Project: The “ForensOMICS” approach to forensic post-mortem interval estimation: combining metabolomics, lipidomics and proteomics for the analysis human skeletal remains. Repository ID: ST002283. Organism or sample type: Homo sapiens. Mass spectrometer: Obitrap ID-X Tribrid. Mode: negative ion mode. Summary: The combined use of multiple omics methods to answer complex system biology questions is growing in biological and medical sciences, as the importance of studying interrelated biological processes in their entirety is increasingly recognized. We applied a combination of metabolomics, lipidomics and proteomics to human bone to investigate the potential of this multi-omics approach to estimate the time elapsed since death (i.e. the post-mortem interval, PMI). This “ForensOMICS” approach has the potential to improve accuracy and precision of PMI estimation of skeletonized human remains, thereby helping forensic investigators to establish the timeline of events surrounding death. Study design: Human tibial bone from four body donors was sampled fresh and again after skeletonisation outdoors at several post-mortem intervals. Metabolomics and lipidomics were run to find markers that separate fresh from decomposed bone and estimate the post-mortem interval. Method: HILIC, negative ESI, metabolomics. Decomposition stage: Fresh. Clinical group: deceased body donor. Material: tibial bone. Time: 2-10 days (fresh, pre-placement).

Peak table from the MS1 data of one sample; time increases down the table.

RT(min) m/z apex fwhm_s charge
6.57 727.499 4.3e4 5 1
6.57 776.542 3.2e4 9 -
6.58 760.555 8.0e4 6 1
6.58 510.348 3.2e4 16 -
6.59 977.539 3.5e4 8 1
6.61 909.552 8.2e4 7 1
6.61 724.607 5.4e4 7 -
6.61 681.528 5.1e4 5 1
6.61 679.513 3.8e4 11 -
6.61 741.598 2.9e4 9 -
6.63 640.441 1.1e5 5 1
6.63 737.427 6.8e4 7 1
6.63 446.261 3.0e4 13 -
6.63 1045.526 2.9e4 5 -
6.64 662.840 3.1e4 6 -
6.65 613.422 8.4e4 6 1
6.65 776.952 4.0e4 5 -
6.66 466.301 8.0e4 35 -
6.67 705.528 7.6e4 7 1
6.67 775.949 7.4e4 7 2
6.67 412.121 5.5e4 34 1
6.67 559.471 3.4e4 10 -
6.67 440.284 3.1e4 7 -
6.68 702.542 6.6e4 7 1
6.68 773.376 4.6e4 12 1
6.68 923.591 4.5e4 6 1
6.68 873.666 4.1e4 6 1
6.68 361.124 3.7e4 17 -
6.68 710.362 3.2e4 10 -
6.68 685.340 3.2e4 27 -
6.68 607.324 2.9e4 45 -
6.69 625.461 5.0e4 10 1
6.69 646.853 3.4e4 15 -
6.69 707.543 3.0e4 10 -
6.71 730.327 4.0e4 14 -
6.72 762.941 4.8e4 5 2
6.72 367.356 3.1e4 7 -
6.73 949.606 1.1e5 6 1
6.73 467.303 2.9e4 17 -
6.74 870.543 4.0e4 6 1
6.74 605.334 3.7e4 15 -
6.74 594.853 3.2e4 12 -
6.75 908.628 4.9e4 6 1
6.76 656.823 3.4e4 15 -
6.77 598.503 6.6e4 6 1
6.77 588.397 5.6e4 5 1
6.77 666.459 5.0e4 5 1
6.77 1053.926 4.4e4 4 -
6.77 620.454 3.9e4 6 -
6.77 567.454 3.8e4 6 1
6.77 733.558 3.2e4 11 1
6.79 698.583 5.0e4 9 1
6.79 725.603 3.4e4 7 -
6.79 591.399 3.2e4 3 -
6.80 708.612 1.1e5 7 1
6.80 508.471 6.4e4 6 -
6.80 1054.929 3.5e4 5 1
6.81 584.487 5.5e4 5 1
6.81 829.571 5.3e4 5 -
6.82 828.573 5.3e4 7 -
6.84 734.532 1.1e5 5 1
6.84 812.547 9.6e4 6 1
6.84 1015.509 8.1e4 7 1
6.84 943.511 6.2e4 6 1
6.84 869.530 5.6e4 6 -
6.84 618.351 5.4e4 11 1
6.84 469.127 4.7e4 12 -
6.84 1157.502 4.1e4 6 1
6.84 1011.498 4.0e4 7 -
6.84 919.706 3.4e4 5 1
6.84 1013.496 3.0e4 4 -
6.85 1021.527 1.4e5 6 1
6.85 807.537 1.2e5 5 1
6.85 947.522 1.1e5 6 1
6.85 801.543 1.1e5 5 -
6.85 766.570 9.4e4 5 1
6.85 875.523 9.2e4 5 1
6.85 1083.497 6.4e4 4 1
6.85 1089.514 6.1e4 6 1
6.85 863.559 4.6e4 5 1
6.85 834.555 4.5e4 6 1
6.85 1151.484 4.0e4 7 1
6.85 421.278 3.8e4 53 -
6.85 833.539 3.5e4 3 -
6.85 1079.484 3.4e4 4 -
6.87 731.544 7.1e4 6 1
6.87 891.509 4.5e4 5 -
6.87 624.518 4.6e4 7 1
6.87 577.445 4.3e4 4 1
6.87 632.455 2.9e4 4 -
6.89 614.413 4.7e4 6 1
6.90 616.411 6.8e4 5 1
6.90 534.486 6.8e4 5 1
6.90 674.501 5.8e4 5 -
6.90 1105.958 5.8e4 4 1
6.90 646.470 4.7e4 4 1
6.91 692.475 3.3e4 6 1
6.92 563.429 1.2e5 5 1
6.92 798.424 3.7e4 18 -
6.93 759.575 4.2e4 9 1
6.94 629.416 4.3e4 6 1
6.94 707.433 2.9e4 6 -
6.95 793.606 3.3e4 5 -
6.95 469.911 2.9e4 17 -
6.96 656.435 6.7e4 5 -
6.96 1015.220 6.2e4 5 -
6.96 721.409 4.0e4 5 -
6.97 1042.238 8.2e4 5 1
6.97 1016.220 7.9e4 5 1
6.98 1027.509 3.0e4 5 1
6.99 810.562 9.4e4 6 1
6.99 965.539 8.8e4 6 1
6.99 751.550 6.3e4 6 1
6.99 891.535 4.9e4 6 1
6.99 1033.526 4.7e4 6 1
6.99 887.524 3.3e4 5 -
6.99 1101.515 3.0e4 6 -
7.00 701.554 5.9e4 4 1
7.00 959.522 3.9e4 6 1
7.00 778.568 3.5e4 4 -
7.01 819.537 4.3e4 5 1
7.02 878.552 3.2e4 10 -
7.03 631.345 3.2e4 32 -
7.04 720.408 5.4e4 32 -
7.04 684.337 5.1e4 17 -
7.06 726.384 1.0e5 13 1
7.06 650.367 5.7e4 58 1
7.06 730.327 4.7e4 7 -
7.06 762.455 3.4e4 19 1
7.06 709.361 3.3e4 6 1
7.06 751.407 3.1e4 6 -
7.07 775.594 1.0e5 6 1
7.07 517.298 9.0e4 11 1
7.07 439.282 7.4e4 33 -
7.07 772.374 7.1e4 6 -
7.07 606.322 5.2e4 71 -
7.07 844.413 4.0e4 5 1
7.07 722.405 3.1e4 10 1
7.07 877.551 3.0e4 5 -
7.07 633.341 5.7e4 56 -
7.07 441.279 3.0e4 17 -
7.08 605.334 3.9e4 14 -
7.08 636.506 3.8e4 6 -
7.08 739.534 3.2e4 6 -
7.08 919.598 2.9e4 9 -
7.08 481.424 2.9e4 4 -
7.09 683.311 2.9e4 5 -
7.10 787.595 4.7e4 6 -
7.11 635.502 8.9e4 5 -
7.11 460.308 3.7e4 9 -
7.11 780.823 3.6e4 22 -
7.11 520.390 3.4e4 13 -
7.11 702.807 2.9e4 14 -
7.12 788.541 1.5e5 10 1
7.12 596.479 1.4e5 6 -
7.12 623.498 1.2e5 4 1
7.12 585.482 8.0e4 4 1
7.12 431.191 6.2e4 3 -
7.12 822.611 5.3e4 9 1
7.12 640.837 5.1e4 18 -
7.12 586.324 4.9e4 10 -
7.12 796.594 4.8e4 10 -
7.12 505.349 4.6e4 5 -
7.12 451.269 4.4e4 8 -
7.12 904.614 4.3e4 5 -
7.12 471.280 4.2e4 7 -
7.12 708.824 4.0e4 17 -
7.12 571.334 3.9e4 9 -
7.12 594.853 3.8e4 11 -
7.12 625.447 3.7e4 7 -
7.12 718.364 3.7e4 10 -
7.12 724.870 3.7e4 14 -
7.12 807.426 3.5e4 13 -
7.12 413.266 3.2e4 6 -
7.12 714.841 3.2e4 15 -
7.12 568.836 3.1e4 26 -
7.12 662.838 3.0e4 11 -
7.12 494.451 2.9e4 17 -
7.12 413.190 2.9e4 8 -
7.13 573.483 1.3e5 5 1
7.13 568.492 1.0e5 5 -
7.13 438.287 8.2e4 8 -
7.13 477.268 7.8e4 5 1
7.13 531.348 7.0e4 5 -
7.13 558.463 6.3e4 5 -
7.13 753.545 6.3e4 8 -
7.13 833.649 4.7e4 7 1
7.13 785.590 4.6e4 10 -
7.13 556.878 4.0e4 8 -
7.13 1096.696 3.7e4 5 1
7.13 422.300 3.4e4 8 -
7.13 699.474 3.1e4 9 1
7.13 477.156 3.0e4 6 -
7.13 582.819 2.9e4 9 2
7.14 650.866 1.1e5 33 -
7.14 576.861 1.1e5 13 -
7.14 807.623 1.0e5 9 -
7.14 685.422 8.6e4 9 -
7.14 705.528 8.3e4 5 1
7.14 510.879 7.5e4 34 -
7.14 390.890 7.1e4 10 -
7.14 644.380 6.4e4 21 1
7.14 840.563 6.3e4 8 -
7.14 687.430 5.1e4 15 -
7.14 406.305 4.7e4 7 -
7.14 526.865 4.6e4 9 -
7.14 375.256 4.6e4 8 -
7.14 790.403 3.9e4 8 1
7.14 379.351 3.6e4 5 -
7.14 375.208 3.5e4 6 -
7.14 509.328 3.4e4 4 -
7.14 611.381 3.0e4 25 -
7.15 688.389 1.4e5 21 -
7.15 440.887 1.3e5 8 -
7.15 708.524 8.8e4 7 1
7.15 774.484 8.5e4 8 -
7.15 536.197 6.0e4 10 1
7.15 712.836 5.9e4 15 -
7.15 447.217 4.4e4 6 -
7.15 627.537 4.3e4 6 -
7.15 736.547 3.6e4 5 -
7.15 706.817 3.1e4 9 -
7.16 384.873 5.7e4 6 -
7.16 695.499 4.3e4 5 1
7.16 791.595 3.5e4 6 -
7.16 730.826 3.4e4 6 -
7.16 858.574 3.1e4 9 -
7.16 420.904 3.0e4 11 -
7.17 681.505 1.3e5 7 1
7.17 686.427 1.1e5 11 -
7.17 442.892 1.0e5 25 -
7.17 746.576 1.0e5 4 -
7.17 644.848 7.7e4 15 -
7.17 452.860 6.8e4 8 -
7.17 616.504 6.6e4 5 -
7.17 520.848 6.2e4 9 -
7.17 362.939 5.9e4 7 -
7.17 588.835 5.1e4 10 -
7.17 656.822 5.0e4 9 -
7.17 396.889 4.9e4 8 -
7.17 819.632 4.7e4 9 1
7.17 831.632 4.2e4 6 -
7.17 409.242 4.1e4 5 -
7.17 572.341 3.8e4 23 -
7.17 707.543 3.7e4 5 -
7.17 808.624 3.6e4 13 -
7.17 643.525 3.5e4 5 -
7.17 724.808 3.4e4 11 -
7.17 447.907 3.3e4 7 -
7.17 396.257 3.3e4 7 -
7.17 991.741 3.2e4 7 -
7.17 812.577 3.2e4 8 -
7.17 832.449 3.0e4 7 1
7.17 468.894 2.9e4 9 -
7.18 588.895 1.3e5 24 -
7.18 445.219 1.0e5 7 1
7.18 570.337 1.0e5 10 -
7.18 626.534 9.7e4 5 -
7.18 534.282 9.1e4 5 1
7.18 527.288 7.7e4 9 1
7.18 718.853 7.1e4 16 -
7.18 878.599 6.3e4 5 -
7.18 377.248 6.1e4 6 -
7.18 572.850 6.0e4 33 -
7.18 458.877 6.0e4 7 -
7.18 472.238 5.3e4 7 -
7.18 511.324 4.8e4 5 -
7.18 523.236 4.4e4 6 -
7.18 759.521 4.4e4 11 -
7.18 865.587 4.3e4 6 1
7.18 453.924 4.1e4 8 -
7.18 494.150 4.1e4 11 -
7.18 397.087 4.1e4 11 -
7.18 989.724 4.0e4 5 1
7.18 731.546 3.8e4 6 -
7.18 786.840 3.4e4 14 -
7.18 589.478 3.1e4 5 -
7.18 560.308 3.1e4 2 -
7.18 537.323 3.1e4 4 -
7.18 745.615 3.0e4 6 -
7.19 590.490 8.1e4 5 1
7.19 617.508 7.5e4 5 1
7.19 656.883 7.4e4 9 -
7.19 561.302 7.2e4 8 -
7.19 578.866 6.0e4 34 -
7.19 599.327 4.7e4 13 -
7.19 646.853 4.3e4 24 -
7.19 624.865 3.0e4 12 -
7.20 445.258 9.9e4 51 -
7.20 786.562 4.5e4 6 -
7.20 615.493 4.2e4 4 -
7.20 655.361 3.3e4 21 -
7.21 684.423 1.5e5 52 -
7.21 617.353 1.3e5 39 -
7.21 660.398 1.3e5 20 1
7.21 648.368 1.1e5 46 -
7.21 722.511 1.1e5 5 1
7.21 675.387 1.1e5 55 1
7.21 504.863 8.3e4 26 -
7.21 733.559 6.5e4 6 1
7.21 559.306 5.6e4 9 -
7.21 411.268 5.0e4 8 -
7.21 845.644 4.5e4 5 -
7.21 844.631 4.0e4 5 -
7.21 797.591 3.8e4 9 1
7.21 993.702 3.7e4 7 -
7.21 422.111 3.4e4 12 -
7.21 608.346 3.1e4 8 1
7.21 802.584 3.0e4 10 -
7.21 688.423 2.9e4 12 -
7.22 519.388 6.1e4 28 -
7.22 739.535 3.5e4 24 -
7.22 961.694 3.2e4 15 -
7.22 637.321 3.1e4 25 1
7.22 634.344 2.9e4 10 -
7.23 697.408 5.2e4 29 1
7.23 634.821 3.2e4 13 -
7.23 752.409 2.9e4 17 -
7.25 489.393 1.4e5 8 1
7.25 888.620 7.4e4 5 1
7.25 772.374 7.0e4 15 -
7.25 683.311 3.0e4 4 -
7.26 730.328 4.1e4 13 -
7.26 605.334 3.6e4 15 -
7.27 748.526 4.4e4 7 1
7.27 604.411 3.0e4 5 -
7.28 662.501 3.9e4 6 1
7.28 522.486 3.5e4 5 -
7.29 607.503 1.4e5 5 1
7.29 602.413 3.6e4 5 -
7.29 680.475 3.2e4 4 -
7.29 627.446 3.2e4 7 1
7.30 634.470 3.0e4 5 -
7.31 747.427 5.4e4 14 -
7.31 862.604 3.9e4 6 1
7.31 727.531 3.1e4 9 -
7.32 637.514 7.4e4 4 1
7.32 773.375 3.9e4 16 1
7.33 712.480 1.4e5 5 1
7.33 552.497 1.2e5 5 1
7.34 758.574 3.0e4 5 -
7.35 831.580 4.3e4 5 1
7.35 700.411 3.3e4 25 -
7.35 919.598 2.9e4 7 1
7.36 649.371 6.1e4 27 -
7.36 561.487 4.2e4 7 -
7.36 719.544 4.0e4 5 1
7.36 877.550 3.4e4 12 -
7.37 439.282 8.4e4 29 -
7.38 934.643 1.1e5 5 1
7.38 963.622 9.5e4 9 1
7.38 987.708 3.4e4 23 -
7.39 565.444 6.1e4 6 1
7.39 618.471 2.9e4 5 1
7.40 466.301 6.9e4 29 -
7.40 611.498 6.1e4 6 1
7.40 759.575 4.2e4 8 1
7.40 658.366 3.4e4 14 -
7.41 582.508 1.0e5 10 -
7.41 584.479 8.2e4 6 -
7.41 589.427 7.1e4 5 1
7.41 517.298 7.0e4 29 -
7.41 798.423 5.3e4 28 -
7.41 412.121 5.3e4 14 -
7.41 721.410 5.0e4 12 -
7.41 631.345 4.3e4 11 -
7.41 844.413 4.1e4 12 -
7.41 721.560 3.8e4 5 -
7.41 1050.505 3.5e4 5 1
7.41 708.486 3.2e4 4 -
7.42 572.479 3.8e4 9 -
7.42 908.514 3.4e4 4 -
7.42 914.531 9.2e4 6 1
7.42 982.518 4.7e4 5 1
7.42 768.528 4.2e4 5 -
7.42 831.560 3.0e4 5 -
7.43 769.446 2.9e4 18 -
7.43 491.400 2.9e4 4 -
7.44 535.383 6.9e4 18 -
7.45 707.544 5.5e4 5 -
7.45 463.326 4.9e4 36 -
7.45 895.546 4.3e4 5 -
7.45 988.712 2.9e4 18 -
7.46 860.569 6.2e4 5 1
7.46 969.526 5.9e4 6 1
7.46 1037.513 5.5e4 6 1
7.46 928.557 5.2e4 4 1
7.46 747.571 4.6e4 12 1
7.46 917.524 4.3e4 7 1
7.47 1041.525 1.0e5 6 1
7.47 792.584 9.9e4 5 1
7.47 901.540 9.6e4 5 1
7.47 612.388 4.4e4 9 -
7.47 769.530 4.0e4 5 1
7.47 477.342 4.0e4 31 -
7.47 781.734 3.6e4 4 -
7.47 889.573 3.5e4 4 1
7.47 808.422 3.1e4 7 1
7.47 996.544 2.9e4 5 -
7.48 1047.542 1.4e5 6 1
